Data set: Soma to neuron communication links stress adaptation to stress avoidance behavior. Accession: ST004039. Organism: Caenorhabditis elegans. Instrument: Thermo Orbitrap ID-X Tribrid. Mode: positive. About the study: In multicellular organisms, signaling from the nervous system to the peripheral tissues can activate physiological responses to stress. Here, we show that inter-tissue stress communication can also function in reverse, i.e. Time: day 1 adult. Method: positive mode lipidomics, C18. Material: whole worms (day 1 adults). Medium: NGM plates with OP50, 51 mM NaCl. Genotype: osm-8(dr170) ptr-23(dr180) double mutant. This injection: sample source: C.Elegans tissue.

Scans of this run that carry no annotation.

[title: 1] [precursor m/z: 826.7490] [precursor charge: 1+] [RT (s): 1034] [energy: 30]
m/z        相対強度
102.0915   5
102.1274   100
184.0733   23
202.1084   6
389.2249   4
395.4379   4
//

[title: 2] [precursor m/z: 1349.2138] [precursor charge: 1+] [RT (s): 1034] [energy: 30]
m/z        相対強度
184.1530   5
203.8108   6
238.2536   18
250.2528   100
268.2622   15
356.3539   6
467.3119   6
576.5735   13
588.5712   34
606.5854   19
1110.1348  7
//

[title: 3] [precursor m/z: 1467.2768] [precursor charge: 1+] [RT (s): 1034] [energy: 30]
m/z        相対強度
173.0806   100
176.9469   15
184.0733   50
517.5338   16
//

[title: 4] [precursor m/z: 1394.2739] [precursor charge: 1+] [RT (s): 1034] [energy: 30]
m/z        相対強度
245.7805   79
250.2527   91
405.3226   76
588.5730   100
769.5960   100
1036.5652  93
//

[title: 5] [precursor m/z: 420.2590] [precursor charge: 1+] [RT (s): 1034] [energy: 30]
m/z        相対強度
56.0489    83
111.8967   88
367.1609   100
//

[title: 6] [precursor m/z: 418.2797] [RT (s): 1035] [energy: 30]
m/z        相対強度
61.0617    48
88.1117    100
147.0175   49
174.0339   48
338.9216   54
//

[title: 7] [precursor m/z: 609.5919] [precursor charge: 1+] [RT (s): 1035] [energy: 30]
m/z        相対強度
97.1016    4
217.2377   3
238.2524   16
239.2555   26
240.2591   15
250.2527   54
251.2560   100
251.2901   4
252.2594   54
253.2633   10
268.2640   4
269.2656   14
270.2691   10
340.3524   3
579.5844   5
591.5872   11
609.6009   14
//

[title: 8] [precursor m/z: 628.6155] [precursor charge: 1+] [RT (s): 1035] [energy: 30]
m/z        相対強度
89.0595    100
133.0859   87
250.2530   42
251.2566   71
287.2775   27
610.6067   68
//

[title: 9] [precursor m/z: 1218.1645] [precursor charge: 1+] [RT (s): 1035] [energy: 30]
m/z        相対強度
234.4445   100
297.6696   88
461.4264   87
509.0547   86
605.8825   84
//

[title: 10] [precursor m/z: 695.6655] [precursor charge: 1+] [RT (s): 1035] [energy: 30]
m/z        相対強度
100.6007   100
140.9165   83
190.3251   97
350.7606   79
//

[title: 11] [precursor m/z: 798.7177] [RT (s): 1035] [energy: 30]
m/z        相対強度
99.1171    33
147.8320   34
184.0739   100
250.2541   78
251.2565   92
//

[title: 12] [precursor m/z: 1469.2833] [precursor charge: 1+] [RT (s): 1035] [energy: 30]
m/z        相対強度
161.9606   28
173.0811   31
184.0733   53
238.2594   31
339.2881   100
831.3107   32
//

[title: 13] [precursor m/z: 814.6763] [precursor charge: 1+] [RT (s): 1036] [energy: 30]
m/z        相対強度
88.1118    91
89.1152    12
184.0730   87
200.7830   7
238.2534   22
250.2530   100
331.9258   8
616.6062   30
634.6177   12
673.6035   16
772.7984   8
//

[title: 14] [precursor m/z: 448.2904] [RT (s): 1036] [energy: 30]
m/z        相対強度
58.8316    14
74.3011    12
88.1119    100
105.3297   15
260.3416   14
//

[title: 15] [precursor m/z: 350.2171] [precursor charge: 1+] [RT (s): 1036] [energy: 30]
m/z        相対強度
68.9282    96
96.5125    93
197.2473   88
204.6236   100
270.8405   97
//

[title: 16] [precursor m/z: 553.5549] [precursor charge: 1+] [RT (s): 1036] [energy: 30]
m/z        相対強度
59.0604    72
69.0697    69
88.1117    100
317.3770   78
355.0555   72
366.3079   82
//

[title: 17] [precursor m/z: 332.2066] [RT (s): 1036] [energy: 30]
m/z        相対強度
63.5069    39
88.1118    100
101.4581   42
//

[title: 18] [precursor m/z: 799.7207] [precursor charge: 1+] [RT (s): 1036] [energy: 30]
m/z        相対強度
112.3882   27
124.7940   22
184.0736   100
498.1027   27
633.2537   23
//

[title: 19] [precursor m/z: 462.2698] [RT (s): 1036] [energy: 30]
m/z        相対強度
88.1121    100
102.1279   50
262.9260   40
307.1726   39
371.0981   33
//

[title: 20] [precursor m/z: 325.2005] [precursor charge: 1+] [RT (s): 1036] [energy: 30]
m/z        相対強度
53.9718    76
103.0280   79
121.1012   100
123.0820   85
151.1513   76
206.9872   86
//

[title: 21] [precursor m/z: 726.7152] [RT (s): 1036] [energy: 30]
m/z        相対強度
83.0492    36
102.1278   100
113.0598   71
184.0157   34
//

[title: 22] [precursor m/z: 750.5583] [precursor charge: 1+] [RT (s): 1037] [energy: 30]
m/z        相対強度
88.1119    100
286.8789   3
321.3645   4
//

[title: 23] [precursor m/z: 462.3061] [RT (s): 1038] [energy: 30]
m/z        相対強度
69.0329    32
78.0819    28
88.1118    100
102.1279   73
//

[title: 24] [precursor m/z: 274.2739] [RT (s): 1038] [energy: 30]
m/z        相対強度
85.7427    14
132.0714   15
155.3337   14
210.4188   13
239.1273   28
274.2738   100
//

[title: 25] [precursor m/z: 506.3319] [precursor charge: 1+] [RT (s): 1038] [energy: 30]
m/z        相対強度
88.1120    100
92.0892    30
146.0785   27
229.8295   31
//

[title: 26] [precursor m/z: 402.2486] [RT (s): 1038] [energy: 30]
m/z        相対強度
74.0966    30
88.1121    100
102.1277   66
112.9226   29
178.8013   27
221.9496   35
243.8891   29
310.7028   32
//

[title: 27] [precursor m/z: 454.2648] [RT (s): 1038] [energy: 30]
m/z        相対強度
88.1121    100
89.0596    67
90.8828    50
200.2543   48
//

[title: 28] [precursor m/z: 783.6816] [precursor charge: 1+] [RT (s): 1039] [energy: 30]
m/z        相対強度
88.1118    100
184.0731   81
425.0273   10
//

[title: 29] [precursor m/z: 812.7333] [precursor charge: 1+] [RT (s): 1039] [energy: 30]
m/z        相対強度
88.1118    100
184.0737   45
266.2476   17
329.9335   16
602.0798   16
671.5948   61
806.5987   18
//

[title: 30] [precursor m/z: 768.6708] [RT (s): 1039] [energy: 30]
m/z        相対強度
81.0699    48
85.0649    36
93.0703    31
95.0858    45
120.9658   44
121.1020   35
139.0418   34
164.0087   41
184.0733   34
287.2363   31
445.3328   69
447.3486   100
542.3369   36
649.5193   36
725.5506   60
//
